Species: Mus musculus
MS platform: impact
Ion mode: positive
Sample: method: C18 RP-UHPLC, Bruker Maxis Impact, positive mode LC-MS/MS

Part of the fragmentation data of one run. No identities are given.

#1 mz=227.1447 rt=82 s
```
• moz = 86.0966 | intensity = 28
• moz = 95.0605 | intensity = 4
• moz = 110.0713 | intensity = 100
• moz = 111.0564 | intensity = 4
• moz = 111.0727 | intensity = 6
• moz = 131.0007 | intensity = 3
• moz = 156.0766 | intensity = 30
• moz = 174.9866 | intensity = 3
```

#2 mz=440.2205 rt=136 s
```
• moz = 112.0893 | intensity = 6
• moz = 115.0838 | intensity = 7
• moz = 120.0808 | intensity = 100
• moz = 121.0856 | intensity = 11
• moz = 127.0518 | intensity = 8
• moz = 129.1020 | intensity = 9
• moz = 136.0758 | intensity = 8
• moz = 172.0715 | intensity = 7
• moz = 177.1072 | intensity = 6
• moz = 197.1015 | intensity = 7
• moz = 294.1196 | intensity = 6
• moz = 351.1467 | intensity = 8
• moz = 368.1685 | intensity = 5
• moz = 385.1907 | intensity = 7
```

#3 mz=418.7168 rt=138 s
```
• moz = 70.0660 | intensity = 5
• moz = 91.0553 | intensity = 8
• moz = 119.0493 | intensity = 11
• moz = 136.0753 | intensity = 100
• moz = 137.0777 | intensity = 10
• moz = 159.1117 | intensity = 15
• moz = 171.1138 | intensity = 6
• moz = 175.1183 | intensity = 16
• moz = 178.0864 | intensity = 8
• moz = 187.1080 | intensity = 6
• moz = 223.1081 | intensity = 13
• moz = 259.1420 | intensity = 9
• moz = 356.1907 | intensity = 15
• moz = 373.2210 | intensity = 14
```

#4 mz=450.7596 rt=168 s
```
• moz = 70.0657 | intensity = 3
• moz = 72.0805 | intensity = 4
• moz = 86.0963 | intensity = 13
• moz = 110.0710 | intensity = 4
• moz = 119.0472 | intensity = 4
• moz = 120.0801 | intensity = 4
• moz = 129.1013 | intensity = 11
• moz = 136.0746 | intensity = 100
• moz = 137.0776 | intensity = 9
• moz = 175.1075 | intensity = 11
• moz = 185.1622 | intensity = 8
• moz = 249.1588 | intensity = 60
• moz = 250.1612 | intensity = 7
• moz = 277.1542 | intensity = 14
```

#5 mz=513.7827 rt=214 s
```
• moz = 86.0981 | intensity = 17
• moz = 110.0733 | intensity = 29
• moz = 120.0832 | intensity = 27
• moz = 129.1038 | intensity = 31
• moz = 136.0779 | intensity = 100
• moz = 155.0829 | intensity = 29
• moz = 156.0791 | intensity = 60
• moz = 183.1506 | intensity = 15
• moz = 217.1362 | intensity = 44
• moz = 235.1461 | intensity = 24
• moz = 337.2290 | intensity = 35
• moz = 365.2237 | intensity = 19
• moz = 366.2213 | intensity = 21
• moz = 423.2416 | intensity = 20
```

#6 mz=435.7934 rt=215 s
```
• moz = 86.0984 | intensity = 57
• moz = 110.0731 | intensity = 13
• moz = 120.0822 | intensity = 100
• moz = 121.0865 | intensity = 10
• moz = 129.1046 | intensity = 29
• moz = 157.1354 | intensity = 8
• moz = 159.0875 | intensity = 34
• moz = 162.0242 | intensity = 10
• moz = 177.1046 | intensity = 96
• moz = 178.1089 | intensity = 13
• moz = 179.0520 | intensity = 10
• moz = 202.1306 | intensity = 8
• moz = 205.1001 | intensity = 20
• moz = 231.1732 | intensity = 21
```

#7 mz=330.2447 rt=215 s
```
• moz = 69.0725 | intensity = 3
• moz = 86.0981 | intensity = 86
• moz = 87.1022 | intensity = 6
• moz = 120.0805 | intensity = 4
• moz = 129.1060 | intensity = 3
• moz = 146.1195 | intensity = 100
• moz = 147.1230 | intensity = 8
• moz = 157.1359 | intensity = 47
• moz = 158.1399 | intensity = 4
• moz = 185.1306 | intensity = 9
• moz = 217.1577 | intensity = 14
• moz = 253.1676 | intensity = 3
```

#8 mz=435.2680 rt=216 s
```
• moz = 84.0842 | intensity = 13
• moz = 86.0986 | intensity = 45
• moz = 110.0741 | intensity = 15
• moz = 120.0826 | intensity = 100
• moz = 121.0852 | intensity = 10
• moz = 129.1045 | intensity = 26
• moz = 130.0674 | intensity = 8
• moz = 132.0833 | intensity = 9
• moz = 136.0789 | intensity = 11
• moz = 159.0916 | intensity = 29
• moz = 177.1066 | intensity = 65
• moz = 178.1076 | intensity = 11
• moz = 205.0995 | intensity = 17
• moz = 287.1445 | intensity = 8
```

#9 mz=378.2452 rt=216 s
```
• moz = 72.0821 | intensity = 5
• moz = 84.0839 | intensity = 5
• moz = 86.0985 | intensity = 5
• moz = 110.0731 | intensity = 7
• moz = 119.0503 | intensity = 9
• moz = 120.0829 | intensity = 100
• moz = 121.0860 | intensity = 7
• moz = 129.1054 | intensity = 10
• moz = 132.1055 | intensity = 5
• moz = 136.0767 | intensity = 18
• moz = 180.1055 | intensity = 5
• moz = 185.1090 | intensity = 5
• moz = 219.1538 | intensity = 18
• moz = 253.1719 | intensity = 7
```

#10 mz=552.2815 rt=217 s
```
• moz = 86.0985 | intensity = 10
• moz = 129.1040 | intensity = 21
• moz = 136.0771 | intensity = 100
• moz = 137.0815 | intensity = 8
• moz = 165.0558 | intensity = 13
• moz = 182.0834 | intensity = 16
• moz = 183.1520 | intensity = 26
• moz = 211.1474 | intensity = 14
• moz = 268.1696 | intensity = 14
• moz = 292.1319 | intensity = 9
• moz = 293.1131 | intensity = 9
• moz = 299.1425 | intensity = 43
• moz = 327.1381 | intensity = 24
• moz = 351.2063 | intensity = 13
```

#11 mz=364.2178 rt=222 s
```
• moz = 84.0784 | intensity = 4
• moz = 86.0958 | intensity = 37
• moz = 110.0730 | intensity = 4
• moz = 120.0789 | intensity = 85
• moz = 121.0815 | intensity = 7
• moz = 129.1016 | intensity = 8
• moz = 136.0722 | intensity = 3
• moz = 137.0556 | intensity = 4
• moz = 157.1319 | intensity = 7
• moz = 163.0730 | intensity = 6
• moz = 180.0994 | intensity = 100
• moz = 181.1006 | intensity = 6
• moz = 185.1296 | intensity = 4
• moz = 251.1319 | intensity = 11
```

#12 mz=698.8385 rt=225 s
```
• moz = 157.0957 | intensity = 30
• moz = 159.0898 | intensity = 38
• moz = 167.0794 | intensity = 61
• moz = 185.0893 | intensity = 92
• moz = 238.1530 | intensity = 12
• moz = 266.1469 | intensity = 75
• moz = 284.1569 | intensity = 100
• moz = 285.1596 | intensity = 16
• moz = 426.2444 | intensity = 15
• moz = 430.2021 | intensity = 18
• moz = 442.2399 | intensity = 38
• moz = 470.2349 | intensity = 32
• moz = 471.2362 | intensity = 16
• moz = 698.8387 | intensity = 34
```

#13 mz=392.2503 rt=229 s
```
• moz = 86.0957 | intensity = 14
• moz = 103.0528 | intensity = 3
• moz = 120.0794 | intensity = 100
• moz = 121.0821 | intensity = 10
• moz = 233.1623 | intensity = 25
• moz = 234.1648 | intensity = 3
• moz = 245.1817 | intensity = 7
• moz = 261.1577 | intensity = 2
```

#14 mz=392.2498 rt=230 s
```
• moz = 86.0959 | intensity = 14
• moz = 103.0530 | intensity = 2
• moz = 120.0793 | intensity = 100
• moz = 121.0828 | intensity = 9
• moz = 233.1624 | intensity = 15
• moz = 245.1830 | intensity = 3
```

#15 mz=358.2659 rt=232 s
```
• moz = 72.0820 | intensity = 7
• moz = 84.0819 | intensity = 4
• moz = 86.0960 | intensity = 100
• moz = 129.0997 | intensity = 8
• moz = 130.0623 | intensity = 6
• moz = 146.1155 | intensity = 61
• moz = 147.1209 | intensity = 5
• moz = 185.1625 | intensity = 74
• moz = 186.1630 | intensity = 5
• moz = 213.1561 | intensity = 12
• moz = 245.1841 | intensity = 27
• moz = 253.1640 | intensity = 5
```

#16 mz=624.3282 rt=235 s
```
• moz = 475.9867 | intensity = 2
• moz = 477.9827 | intensity = 4
• moz = 539.9998 | intensity = 10
• moz = 558.0098 | intensity = 4
• moz = 622.0216 | intensity = 100
```

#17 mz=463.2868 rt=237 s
```
• moz = 86.0958 | intensity = 21
• moz = 110.0712 | intensity = 6
• moz = 120.0795 | intensity = 100
• moz = 121.0823 | intensity = 5
• moz = 129.1005 | intensity = 7
• moz = 191.1157 | intensity = 70
• moz = 192.1181 | intensity = 12
• moz = 217.1331 | intensity = 3
• moz = 219.1099 | intensity = 33
• moz = 220.1151 | intensity = 5
• moz = 233.1604 | intensity = 8
• moz = 245.1242 | intensity = 4
• moz = 245.1816 | intensity = 18
• moz = 261.1583 | intensity = 5
```

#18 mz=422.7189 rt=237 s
```
• moz = 86.0962 | intensity = 19
• moz = 107.0503 | intensity = 8
• moz = 120.0794 | intensity = 59
• moz = 121.0808 | intensity = 6
• moz = 129.1015 | intensity = 10
• moz = 130.0624 | intensity = 8
• moz = 136.0741 | intensity = 100
• moz = 137.0763 | intensity = 10
• moz = 146.1132 | intensity = 14
• moz = 159.0889 | intensity = 5
• moz = 191.1165 | intensity = 5
• moz = 233.1636 | intensity = 7
• moz = 249.1580 | intensity = 17
• moz = 379.0089 | intensity = 6
```

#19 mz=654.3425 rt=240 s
```
• moz = 129.1006 | intensity = 27
• moz = 157.0950 | intensity = 15
• moz = 159.0892 | intensity = 51
• moz = 167.0786 | intensity = 74
• moz = 168.0813 | intensity = 15
• moz = 185.0905 | intensity = 100
• moz = 238.1515 | intensity = 19
• moz = 258.1583 | intensity = 20
• moz = 266.1476 | intensity = 84
• moz = 284.1572 | intensity = 82
• moz = 442.2384 | intensity = 18
• moz = 470.2314 | intensity = 22
• moz = 554.2400 | intensity = 26
• moz = 654.3377 | intensity = 18
```

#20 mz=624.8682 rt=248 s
```
• moz = 393.9636 | intensity = 2
• moz = 475.9863 | intensity = 2
• moz = 477.9819 | intensity = 4
• moz = 539.9974 | intensity = 11
• moz = 558.0077 | intensity = 4
• moz = 622.0197 | intensity = 100
• moz = 623.0225 | intensity = 17
```

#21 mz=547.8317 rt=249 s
```
• moz = 70.0647 | intensity = 25
• moz = 86.0947 | intensity = 37
• moz = 120.0785 | intensity = 25
• moz = 136.0733 | intensity = 31
• moz = 183.1469 | intensity = 40
• moz = 211.1406 | intensity = 22
• moz = 240.1549 | intensity = 27
• moz = 313.6868 | intensity = 56
• moz = 314.1884 | intensity = 27
• moz = 327.6858 | intensity = 25
• moz = 362.2109 | intensity = 43
• moz = 376.2104 | intensity = 100
• moz = 376.7128 | intensity = 56
• moz = 453.3003 | intensity = 23
```

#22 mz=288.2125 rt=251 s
```
• moz = 85.0276 | intensity = 100
• moz = 86.0310 | intensity = 3
• moz = 127.1093 | intensity = 5
• moz = 144.0973 | intensity = 13
• moz = 145.1031 | intensity = 5
• moz = 149.0098 | intensity = 5
• moz = 199.9811 | intensity = 4
• moz = 229.1352 | intensity = 8
• moz = 288.2133 | intensity = 19
```

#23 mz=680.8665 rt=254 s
```
• moz = 70.0654 | intensity = 6
• moz = 110.0688 | intensity = 11
• moz = 129.1000 | intensity = 4
• moz = 171.0733 | intensity = 5
• moz = 183.1460 | intensity = 4
• moz = 189.0846 | intensity = 7
• moz = 217.0777 | intensity = 18
• moz = 229.1510 | intensity = 100
• moz = 230.1542 | intensity = 16
• moz = 251.1464 | intensity = 6
• moz = 316.1466 | intensity = 6
• moz = 494.2257 | intensity = 5
• moz = 559.2279 | intensity = 5
• moz = 672.3113 | intensity = 6
```

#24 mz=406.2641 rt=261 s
```
• moz = 70.0648 | intensity = 6
• moz = 86.0951 | intensity = 22
• moz = 87.0979 | intensity = 6
• moz = 103.0522 | intensity = 7
• moz = 110.0682 | intensity = 6
• moz = 120.0790 | intensity = 100
• moz = 121.0826 | intensity = 15
• moz = 129.1015 | intensity = 10
• moz = 146.1144 | intensity = 22
• moz = 233.1619 | intensity = 37
• moz = 234.1635 | intensity = 6
• moz = 244.9665 | intensity = 6
• moz = 345.0086 | intensity = 6
• moz = 363.0041 | intensity = 9
```

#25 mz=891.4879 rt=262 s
```
• moz = 136.0739 | intensity = 66
• moz = 169.1310 | intensity = 22
• moz = 181.0943 | intensity = 42
• moz = 197.1261 | intensity = 29
• moz = 211.1405 | intensity = 22
• moz = 275.0984 | intensity = 21
• moz = 292.1243 | intensity = 100
• moz = 293.1295 | intensity = 22
• moz = 342.2336 | intensity = 46
• moz = 421.1652 | intensity = 82
• moz = 681.4099 | intensity = 33
• moz = 681.9078 | intensity = 26
• moz = 730.3691 | intensity = 18
• moz = 891.4879 | intensity = 76
```

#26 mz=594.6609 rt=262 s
```
• moz = 86.0949 | intensity = 15
• moz = 120.0795 | intensity = 13
• moz = 129.0995 | intensity = 22
• moz = 136.0733 | intensity = 39
• moz = 155.0812 | intensity = 8
• moz = 181.0949 | intensity = 18
• moz = 183.1494 | intensity = 9
• moz = 258.0742 | intensity = 9
• moz = 292.1270 | intensity = 19
• moz = 421.1678 | intensity = 12
• moz = 554.2415 | intensity = 17
• moz = 572.2487 | intensity = 100
• moz = 573.2495 | intensity = 25
• moz = 574.2468 | intensity = 10
```

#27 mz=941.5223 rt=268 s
```
• moz = 136.0736 | intensity = 51
• moz = 169.1320 | intensity = 16
• moz = 181.0941 | intensity = 32
• moz = 197.1254 | intensity = 19
• moz = 211.1410 | intensity = 16
• moz = 231.1686 | intensity = 19
• moz = 258.1043 | intensity = 18
• moz = 275.0994 | intensity = 15
• moz = 292.1247 | intensity = 100
• moz = 421.1654 | intensity = 61
• moz = 441.3011 | intensity = 25
• moz = 730.3671 | intensity = 15
• moz = 730.9406 | intensity = 17
• moz = 941.5219 | intensity = 66
```

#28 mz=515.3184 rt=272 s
```
• moz = 86.0946 | intensity = 14
• moz = 110.0703 | intensity = 52
• moz = 120.0786 | intensity = 13
• moz = 129.0984 | intensity = 16
• moz = 183.1454 | intensity = 26
• moz = 211.1415 | intensity = 24
• moz = 223.1518 | intensity = 14
• moz = 251.1474 | intensity = 23
• moz = 347.1780 | intensity = 24
• moz = 348.1765 | intensity = 14
• moz = 365.1880 | intensity = 100
• moz = 366.1865 | intensity = 18
• moz = 478.2703 | intensity = 49
• moz = 479.2678 | intensity = 18
```

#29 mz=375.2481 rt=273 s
```
• moz = 105.0687 | intensity = 17
• moz = 119.0841 | intensity = 19
• moz = 133.0985 | intensity = 21
• moz = 145.0995 | intensity = 24
• moz = 147.1149 | intensity = 18
• moz = 159.1138 | intensity = 19
• moz = 171.1148 | intensity = 19
• moz = 199.1449 | intensity = 20
• moz = 213.1616 | intensity = 33
• moz = 227.1764 | intensity = 16
• moz = 239.1767 | intensity = 17
• moz = 247.1667 | intensity = 16
• moz = 355.2587 | intensity = 100
• moz = 356.2628 | intensity = 20
```

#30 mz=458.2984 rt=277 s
```
• moz = 70.0649 | intensity = 14
• moz = 110.0698 | intensity = 16
• moz = 166.0580 | intensity = 26
• moz = 178.1337 | intensity = 13
• moz = 183.1475 | intensity = 20
• moz = 211.1390 | intensity = 16
• moz = 223.1524 | intensity = 28
• moz = 234.1212 | intensity = 20
• moz = 251.1466 | intensity = 100
• moz = 252.1491 | intensity = 18
• moz = 279.1408 | intensity = 11
• moz = 364.2289 | intensity = 59
• moz = 365.2317 | intensity = 15
• moz = 376.1924 | intensity = 42
```
